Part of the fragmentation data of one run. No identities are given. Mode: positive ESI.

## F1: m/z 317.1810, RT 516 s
145.1012(502);
145.1087(158);
147.1205(90);
159.1186(349);
169.1025(81);
227.1800(88);
227.1906(61);
243.2092(143);
271.2071(999);
272.2060(72)

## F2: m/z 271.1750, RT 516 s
145.1014(738);
159.1200(462);
173.1381(382);
199.1481(219);
225.0726(812);
226.1194(460);
230.1378(245);
239.0888(999);
243.2121(205);
254.1169(965)

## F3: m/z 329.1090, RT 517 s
105.0337(803);
131.0476(165);
159.0444(999);
160.0505(55);
167.0826(59);
173.0643(58);
195.1145(94);
223.1107(115);
223.1225(71);
241.1228(256)

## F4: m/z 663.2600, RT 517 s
253.1564(69);
343.1312(999);
343.1445(413);
344.1428(106);
375.0996(78);
451.1567(62);
554.2807(61);
587.7202(75);
623.3881(61);
663.2625(874)

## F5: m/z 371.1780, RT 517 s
163.1116(233);
163.1450(228);
173.1364(569);
191.1400(743);
191.1495(680);
205.1282(503);
219.1374(999);
220.1400(263);
247.1394(233);
251.1740(460)

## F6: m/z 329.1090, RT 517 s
105.0345(521);
107.0846(64);
119.0855(72);
131.0507(229);
159.0455(999);
160.0494(95);
167.0829(73);
195.1176(125);
223.1075(75);
241.1239(122)

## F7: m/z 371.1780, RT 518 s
163.1112(222);
163.1493(408);
173.1364(382);
191.1397(999);
191.1482(894);
219.1370(918);
223.1712(218);
251.1670(936);
252.1771(182);
283.1958(207)

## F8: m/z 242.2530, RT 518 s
57.0692(129);
67.0531(117);
71.0847(178);
77.0376(173);
97.0964(111);
129.0707(111);
165.0747(108);
170.0833(102);
200.1185(184);
228.0942(999)

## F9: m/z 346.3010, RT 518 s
122.0683(107);
122.0894(77);
191.9680(57);
222.9772(102);
241.1210(65);
270.2755(54);
298.3084(999);
299.3092(137);
328.3272(69);
329.1663(96)

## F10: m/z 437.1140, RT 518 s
98.9839(731);
210.0874(519);
238.2277(673);
294.2185(673);
297.2640(673);
355.1346(999);
355.2160(769);
356.2120(731);
378.2253(826);
397.1671(807)

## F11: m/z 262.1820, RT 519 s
95.0842(534);
105.0771(534);
107.0899(476);
109.1039(999);
128.0615(500);
129.0742(488);
134.9905(546);
143.0899(523);
206.0979(476);
245.2291(546)

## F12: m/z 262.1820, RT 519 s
105.0703(999);
111.0466(449);
119.0869(724);
121.1030(661);
131.0816(474);
143.0916(424);
147.1173(655);
161.0958(824);
180.9612(761);
248.1482(449)

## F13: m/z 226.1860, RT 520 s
74.0603(58);
84.9647(51);
88.0748(135);
88.0837(141);
98.9627(49);
102.0927(109);
102.0974(47);
127.1185(49);
144.1376(999);
144.1478(166)

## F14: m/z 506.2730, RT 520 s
245.1577(74);
273.1499(108);
277.1821(109);
305.1759(829);
306.1780(140);
333.1714(304);
337.2015(350);
365.1956(999);
366.2014(190);
369.2295(161)

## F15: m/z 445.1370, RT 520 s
162.9984(151);
321.1520(157);
322.1446(605);
322.1627(193);
323.1349(209);
323.1530(162);
363.1647(999);
364.1660(812);
364.2119(165);
387.2120(206)

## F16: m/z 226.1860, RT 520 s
83.0889(31);
88.0765(166);
91.0535(26);
98.9633(25);
99.9720(24);
102.0911(101);
134.1012(70);
144.1386(999);
145.1396(54);
212.1326(39)

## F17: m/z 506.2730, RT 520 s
273.1454(99);
277.1819(140);
305.1758(731);
306.1780(134);
333.1727(236);
337.2009(219);
347.1862(87);
365.1956(999);
366.2001(198);
369.2317(145)

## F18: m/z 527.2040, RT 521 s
177.1127(399);
269.8373(368);
275.0475(389);
327.1724(389);
343.1382(515);
411.0175(347);
441.2077(399);
487.1527(326);
492.3201(473);
509.2032(999)

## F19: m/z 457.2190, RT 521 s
217.1654(280);
245.1544(572);
273.1530(511);
273.1663(130);
277.1823(412);
278.1917(198);
287.1689(147);
305.1755(999);
306.1841(202);
333.1732(262)

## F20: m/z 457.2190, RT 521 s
227.1375(98);
227.1488(186);
245.1513(489);
245.1637(112);
273.1463(400);
277.1819(516);
277.1942(93);
301.1456(81);
305.1739(999);
305.1940(97)

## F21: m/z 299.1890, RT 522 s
82.0696(330);
95.0908(402);
100.0743(999);
113.0293(180);
132.0521(280);
159.1107(172);
169.1055(273);
207.1080(180);
217.9021(180);
282.1148(237)

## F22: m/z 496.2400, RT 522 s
111.0431(481);
124.0564(814);
178.1793(518);
300.1802(444);
303.1456(500);
361.2294(851);
414.1452(518);
455.2963(833);
456.3165(500);
461.2636(999)

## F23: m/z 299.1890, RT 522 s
100.0733(999);
100.0821(414);
178.0819(347);
187.2361(676);
197.0780(382);
231.0721(312);
235.1755(433);
247.0626(546);
258.2029(382);
259.1921(312)

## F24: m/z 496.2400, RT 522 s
119.0875(229);
123.0434(999);
140.9317(222);
239.0513(215);
295.1680(215);
371.1590(274);
374.1091(222);
455.0412(229);
455.2296(614);
456.2871(303)

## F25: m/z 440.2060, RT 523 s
95.0831(620);
119.0891(344);
183.1171(310);
199.1533(310);
243.1467(367);
267.0192(333);
285.1115(310);
317.1534(999);
359.1613(367);
422.2212(333)

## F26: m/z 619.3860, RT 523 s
242.2002(666);
305.1510(904);
368.6983(714);
451.1060(595);
524.2628(666);
529.1283(643);
563.1281(643);
601.3775(880);
603.0831(999);
604.6372(690)

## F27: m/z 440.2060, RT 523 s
137.1359(999);
145.1009(306);
161.1313(296);
257.1171(418);
271.2165(377);
322.0523(306);
359.1506(306);
399.2453(497);
400.1617(571);
413.1587(581)

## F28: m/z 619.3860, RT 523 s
93.0739(500);
123.0758(412);
133.0874(524);
349.2676(437);
395.9837(999);
420.7349(500);
523.2968(500);
538.3030(400);
538.3726(612);
602.3147(899)

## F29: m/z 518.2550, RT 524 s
235.1701(931);
337.0791(733);
353.1436(575);
377.1471(999);
377.1912(991);
378.1302(575);
405.7501(654);
458.2104(912);
478.3267(892);
481.3122(595)

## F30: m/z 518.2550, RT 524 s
290.8970(252);
313.2502(305);
321.1871(290);
377.1066(206);
377.1462(999);
395.1634(351);
407.0934(214);
409.2685(252);
457.1819(198);
500.3296(198)

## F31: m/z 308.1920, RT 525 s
80.0547(34);
135.0728(38);
135.0815(35);
150.1293(35);
164.1084(648);
192.1385(999);
193.1417(126);
210.1599(43);
211.1635(83);
244.2153(54)

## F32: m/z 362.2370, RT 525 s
105.0354(394);
172.1288(999);
177.1580(434);
193.1118(487);
219.0790(473);
280.1796(421);
281.1084(697);
281.1367(512);
344.3137(539);
362.2331(605)

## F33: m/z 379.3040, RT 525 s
100.1117(105);
152.1394(87);
152.1464(162);
180.1395(999);
180.1487(286);
181.1431(233);
189.1306(80);
279.2409(206);
279.2522(157);
280.2239(71)

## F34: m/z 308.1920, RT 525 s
125.0957(61);
133.1076(53);
156.8876(47);
164.1031(433);
164.1117(357);
165.1007(127);
165.1120(90);
176.1483(73);
192.1410(999);
193.1393(60)

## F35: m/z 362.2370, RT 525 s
86.0980(227);
121.0266(243);
191.1517(328);
239.1547(218);
274.1303(218);
281.1456(999);
289.1828(235);
292.7837(336);
318.2039(319);
327.2313(361)

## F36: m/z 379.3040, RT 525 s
100.1134(175);
152.1427(100);
180.1422(999);
252.1411(123);
280.2279(165);
291.1666(123);
321.2068(105);
338.2138(115);
339.1449(168);
339.1738(102)

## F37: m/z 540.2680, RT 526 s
281.1370(521);
338.9672(564);
376.2581(695);
389.1997(695);
425.3908(782);
469.1599(716);
485.1574(651);
499.2370(825);
508.2884(543);
520.1939(999)

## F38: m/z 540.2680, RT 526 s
179.1026(425);
256.1282(413);
284.2077(333);
325.2480(517);
328.1522(321);
458.0622(310);
470.8226(379);
495.0392(471);
500.2003(390);
522.3712(999)

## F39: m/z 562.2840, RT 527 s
377.1913(521);
411.2278(543);
415.1915(630);
418.2061(999);
421.2740(543);
480.2914(586);
517.2501(630);
519.3249(738);
521.2571(673);
545.5356(804)

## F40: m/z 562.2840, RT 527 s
151.0536(231);
230.0410(254);
265.1097(246);
331.1869(254);
404.1656(269);
483.3061(238);
496.2430(323);
509.0284(400);
521.1945(261);
522.2913(999)

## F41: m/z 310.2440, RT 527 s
67.0575(255);
81.0697(269);
83.0842(186);
95.0866(762);
100.1109(999);
109.1009(351);
123.1159(174);
133.1020(157);
135.1216(150);
211.1721(294)

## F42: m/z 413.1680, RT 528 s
133.1014(287);
154.1302(321);
174.0292(521);
189.0889(417);
246.1908(217);
281.2668(999);
295.0839(235);
329.1436(426);
373.2999(339);
382.1709(217)

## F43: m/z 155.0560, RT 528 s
77.0396(69);
115.0545(353);
127.0544(359);
127.0611(144);
128.0645(777);
129.0670(231);
129.0754(77);
152.0620(92);
152.0712(51);
153.0704(999)

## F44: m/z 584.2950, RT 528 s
113.1164(244);
121.0317(283);
205.1969(220);
224.0625(283);
439.3100(260);
478.6683(307);
521.0756(291);
542.9606(252);
543.6691(417);
550.7388(999)

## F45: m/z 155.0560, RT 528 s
77.0399(249);
115.0518(423);
115.0588(361);
127.0551(928);
127.0644(283);
128.0624(999);
129.0687(360);
152.0634(181);
153.0657(341);
153.0750(695)

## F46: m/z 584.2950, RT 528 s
217.1287(682);
264.1864(902);
286.1764(609);
291.1941(682);
306.2463(609);
315.0923(634);
359.1114(999);
512.3056(902);
525.3011(853);
573.7845(634)

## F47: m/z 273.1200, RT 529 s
143.0820(160);
165.0719(263);
169.1024(340);
180.0939(405);
185.1308(353);
190.0740(162);
195.1165(999);
196.1210(219);
213.1281(439);
229.1073(160)

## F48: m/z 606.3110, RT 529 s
163.0784(793);
219.1743(603);
255.0325(460);
277.1118(952);
343.1457(999);
344.2284(460);
409.2675(555);
439.2245(460);
565.1329(888);
571.2044(650)

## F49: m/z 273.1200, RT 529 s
143.0922(112);
155.0858(96);
165.0706(212);
169.1045(212);
171.0783(139);
185.1291(157);
185.1393(143);
195.1181(999);
196.1201(144);
213.1312(278)

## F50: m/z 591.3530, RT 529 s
346.1350(378);
354.9870(530);
368.2119(681);
393.0406(999);
394.3004(424);
422.1117(394);
430.2221(378);
470.7643(469);
492.3493(681);
547.3810(409)

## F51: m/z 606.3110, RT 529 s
125.1031(125);
185.1383(106);
238.0346(113);
327.1633(174);
329.1494(193);
365.3593(148);
424.9673(151);
544.3450(110);
562.3167(216);
606.3097(999)

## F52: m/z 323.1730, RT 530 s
143.0851(726);
144.0905(999);
156.0923(70);
186.1413(236);
203.1429(75);
213.1294(129);
214.1246(171);
214.1353(240);
265.0885(106);
283.1814(93)

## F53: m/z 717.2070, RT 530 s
126.1075(151);
133.0872(162);
265.1057(999);
265.1197(362);
518.2617(162);
593.2146(184);
601.2860(238);
648.8383(216);
676.9280(313);
696.0383(281)

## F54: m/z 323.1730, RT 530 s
143.0865(999);
144.0896(993);
144.0977(277);
145.1089(92);
156.0898(155);
185.1314(149);
186.1336(291);
186.1459(102);
213.1315(96);
214.1334(557)

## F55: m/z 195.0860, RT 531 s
105.0685(25);
115.0547(49);
136.0990(65);
140.0635(40);
165.0718(999);
166.0735(116);
166.0817(113);
167.0885(44);
179.0845(249);
180.0945(340)

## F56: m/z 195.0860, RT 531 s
68.9473(78);
81.0660(65);
113.9398(54);
135.0465(54);
155.0799(53);
165.0702(999);
166.0768(281);
179.0786(79);
179.0913(59);
180.0936(240)

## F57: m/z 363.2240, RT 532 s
149.0593(84);
193.1375(57);
237.1627(64);
261.1854(999);
262.1859(71);
262.1968(105);
281.1573(67);
284.0858(60);
323.1581(76);
363.2232(173)

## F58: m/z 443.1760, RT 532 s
185.1272(169);
195.0377(201);
231.1329(153);
259.1265(326);
259.1442(193);
263.1620(423);
291.1619(999);
319.1668(544);
321.1345(375);
399.2597(173)

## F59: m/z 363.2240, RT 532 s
95.0676(61);
95.0916(69);
145.0611(54);
149.0536(68);
199.1025(91);
236.1146(41);
261.1880(999);
262.1909(80);
262.2002(131);
281.1497(69)

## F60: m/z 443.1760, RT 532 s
145.1101(999);
231.1379(589);
245.1244(575);
259.1274(835);
277.1821(958);
291.1794(452);
301.1468(561);
316.1953(808);
319.1535(602);
362.1728(602)

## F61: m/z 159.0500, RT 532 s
91.0557(286);
115.0546(999);
116.0605(379);
129.0676(69);
131.0852(217);
141.0701(227);
144.0514(144);
144.0583(479);
144.0652(132);
145.0608(86)

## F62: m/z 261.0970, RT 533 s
91.0533(451);
155.0866(397);
165.0754(380);
201.1260(264);
215.0923(274);
228.0891(475);
228.0999(999);
229.0995(314);
243.1131(259);
243.1211(263)

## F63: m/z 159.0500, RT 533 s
91.0536(271);
115.0551(999);
116.0593(257);
116.0661(186);
117.0676(63);
129.0799(97);
131.0888(56);
132.0957(79);
141.0713(299);
144.0580(476)

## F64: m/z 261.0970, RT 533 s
91.0551(807);
115.0564(558);
155.0911(181);
165.0715(834);
173.1327(184);
215.0819(284);
228.0892(999);
228.1005(908);
243.1182(777);
244.1244(292)

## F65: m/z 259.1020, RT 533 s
128.0681(204);
129.0721(229);
143.0856(390);
155.0852(949);
157.0654(290);
157.1015(459);
171.1191(642);
181.1008(935);
181.1117(302);
199.1128(999)

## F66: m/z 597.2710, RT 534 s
110.0328(57);
210.0858(999);
239.7810(81);
310.1357(102);
315.1875(54);
385.2395(55);
394.8380(52);
409.1826(130);
437.0619(65);
544.2661(68)

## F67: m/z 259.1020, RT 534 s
129.0695(291);
143.0843(229);
143.0928(135);
155.0860(999);
157.0625(126);
157.1035(357);
171.1181(333);
181.0999(361);
199.1142(787);
200.1184(120)

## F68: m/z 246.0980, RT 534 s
124.0929(313);
143.0767(129);
148.0837(188);
207.0422(158);
211.1345(261);
230.0907(158);
230.1036(153);
231.1040(999);
231.1143(246);
244.1168(137)

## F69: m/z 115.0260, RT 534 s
75.0140(169);
75.0238(169);
89.0351(958);
89.0415(999);
90.0415(161);
93.0175(169)

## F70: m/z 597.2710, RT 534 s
123.0464(90);
210.0872(999);
211.0873(138);
305.0897(55);
309.1302(193);
411.1918(176);
411.2118(50);
439.2744(61);
495.9491(76);
515.3304(79)

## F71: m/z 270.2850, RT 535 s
181.0920(98);
196.1238(73);
200.1073(501);
201.1068(87);
214.1175(428);
214.1270(999);
215.1250(92);
215.1355(76);
229.0596(76);
254.1176(92)

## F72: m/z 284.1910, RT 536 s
93.0702(62);
112.0401(112);
113.0245(999);
113.0337(233);
114.9666(64);
117.0759(83);
168.1031(59);
182.0910(224);
182.1019(115);
228.1387(59)

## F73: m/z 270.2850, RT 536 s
57.0732(57);
71.0863(96);
96.0952(61);
181.0929(77);
200.1025(52);
201.0646(60);
214.1248(999);
215.1287(102);
215.1389(57);
242.1573(52)

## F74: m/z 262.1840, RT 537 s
93.0718(942);
119.0881(574);
143.0906(999);
151.0819(830);
175.1185(692);
175.1516(681);
202.0786(907);
203.1790(661);
220.1137(661);
233.1234(830)

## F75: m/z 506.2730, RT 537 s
259.1366(143);
291.1612(275);
291.1797(118);
319.1566(181);
319.1687(109);
333.1826(106);
337.1885(148);
351.1802(999);
365.2015(190);
383.2096(170)

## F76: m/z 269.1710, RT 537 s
81.0683(717);
109.1038(999);
135.1225(737);
148.0651(336);
149.0725(432);
181.0960(358);
185.1021(364);
200.1072(421);
214.1278(341);
240.1505(392)

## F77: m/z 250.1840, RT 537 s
93.0763(575);
95.0940(725);
105.0646(643);
107.0839(999);
109.1078(739);
116.0565(356);
135.1163(356);
140.9229(369);
191.1876(890);
221.1160(753)

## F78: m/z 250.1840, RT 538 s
81.0734(448);
107.0834(368);
107.0916(480);
121.1053(864);
135.1188(733);
151.0097(392);
153.0879(496);
221.1241(999);
234.1364(583);
235.1420(761)

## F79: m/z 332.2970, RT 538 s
58.0652(37);
90.9972(13);
91.0543(682);
92.0580(16);
95.0568(14);
240.2690(999);
241.2740(114);
241.2879(28);
295.0115(16);
315.0998(11)

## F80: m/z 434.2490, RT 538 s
205.1586(183);
215.1432(71);
233.1536(999);
234.1566(75);
261.1520(169);
265.1805(641);
275.1719(63);
293.1745(970);
294.1805(208);
297.2079(208)

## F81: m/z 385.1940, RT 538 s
135.0826(78);
149.1337(66);
187.1523(117);
205.1606(798);
206.1698(59);
215.1425(68);
233.1549(999);
234.1608(151);
247.1657(52);
265.1805(146)

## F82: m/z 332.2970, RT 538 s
58.0647(18);
91.0543(936);
92.0566(45);
92.0636(20);
240.2693(999);
241.2723(155)

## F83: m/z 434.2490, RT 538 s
205.1574(249);
205.1686(94);
233.1547(888);
234.1549(93);
261.1469(128);
265.1813(400);
293.1746(999);
294.1790(102);
297.2049(175);
298.2090(66)

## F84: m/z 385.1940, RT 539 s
149.1314(69);
177.1658(95);
187.1503(89);
205.1605(775);
215.1461(82);
233.1545(999);
233.1645(323);
234.1598(136);
237.1844(96);
265.1725(88)

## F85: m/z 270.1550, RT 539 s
200.1083(999);
212.1098(179);
214.1220(991);
226.1195(170);
228.1356(132);
228.1462(130);
240.1400(130);
241.0957(107);
242.2007(128);
252.1845(175)

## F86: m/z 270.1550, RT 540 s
81.0708(220);
97.0677(224);
97.1044(211);
109.1104(227);
199.1012(301);
200.1085(999);
214.1187(716);
214.1282(918);
215.1228(332);
228.1344(538)

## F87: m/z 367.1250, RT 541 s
161.1419(43);
170.9982(38);
226.1013(60);
255.0957(55);
281.1498(40);
281.2487(50);
304.2043(38);
327.1548(999);
327.1676(363);
357.2207(40)

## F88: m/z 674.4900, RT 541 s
117.0905(999);
157.1326(105);
166.0869(124);
175.1322(448);
233.1643(146);
233.1783(292);
291.2100(103);
425.3144(111);
657.3697(185);
674.4955(224)

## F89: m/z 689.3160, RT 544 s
333.1939(83);
367.1287(81);
367.1529(999);
367.1676(439);
368.1559(106);
369.2043(100);
446.3573(61);
507.3637(63);
521.1480(75);
578.2568(143)

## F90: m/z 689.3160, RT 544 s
83.0791(80);
257.1838(112);
357.1592(70);
367.1562(999);
368.1507(169);
496.1822(68);
516.2545(87);
521.1487(144);
607.3352(78);
620.4435(86)

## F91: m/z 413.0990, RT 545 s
149.0244(631);
189.0261(171);
189.0543(97);
190.0645(63);
197.1721(65);
224.1849(101);
297.0402(999);
298.0438(127);
355.0764(74);
373.1926(116)

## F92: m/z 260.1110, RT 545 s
118.9213(188);
134.0168(184);
151.0305(165);
151.0378(506);
159.1156(167);
173.1347(235);
244.1093(175);
245.1149(470);
245.1243(999);
260.1143(417)

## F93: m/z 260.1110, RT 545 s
136.9304(341);
136.9353(145);
147.1136(230);
178.9659(115);
216.0930(115);
241.1081(206);
244.1130(374);
245.1037(188);
245.1217(999);
246.1191(201)

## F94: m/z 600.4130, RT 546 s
101.0588(999);
101.0666(507);
117.0974(137);
407.7118(108);
417.7512(106);
422.8629(127);
476.4256(122);
489.2366(172);
513.2317(89);
559.2857(117)

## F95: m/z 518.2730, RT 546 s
289.1748(311);
289.1893(186);
299.1179(294);
317.1787(510);
318.1783(168);
349.1967(371);
349.2108(235);
363.1838(161);
377.1983(999);
381.2326(166)

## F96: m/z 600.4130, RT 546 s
101.0614(999);
101.0676(177);
102.0697(72);
159.1071(241);
160.1071(68);
239.0557(58);
241.1765(139);
329.1360(66);
423.2083(108);
524.1487(56)

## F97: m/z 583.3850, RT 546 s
101.0628(999);
161.1050(146);
367.1604(103);
369.1497(179);
443.1078(111);
525.2507(106);
534.1987(126);
537.2458(96);
542.2660(98);
563.9432(134)

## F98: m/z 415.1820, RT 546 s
105.0741(999);
119.0863(651);
137.0960(511);
206.0173(558);
240.7761(697);
279.0847(534);
294.2855(767);
297.2834(604);
323.1971(767);
375.1930(674)

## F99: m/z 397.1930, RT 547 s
100.0747(130);
146.0975(135);
247.1345(148);
290.1899(288);
310.1784(184);
341.1734(184);
357.1364(222);
357.1511(999);
360.2293(144);
366.7734(274)

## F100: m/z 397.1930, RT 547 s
85.0419(88);
100.1129(281);
111.1217(108);
200.0293(97);
223.1231(105);
266.1565(82);
271.1482(85);
306.2859(76);
352.3073(76);
357.1483(999)

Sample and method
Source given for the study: cover crops
Preparation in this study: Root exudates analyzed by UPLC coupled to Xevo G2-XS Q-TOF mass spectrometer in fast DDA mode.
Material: root exudate
Study: CoverCrop RootExudates LCMS/MS DDA
Accession: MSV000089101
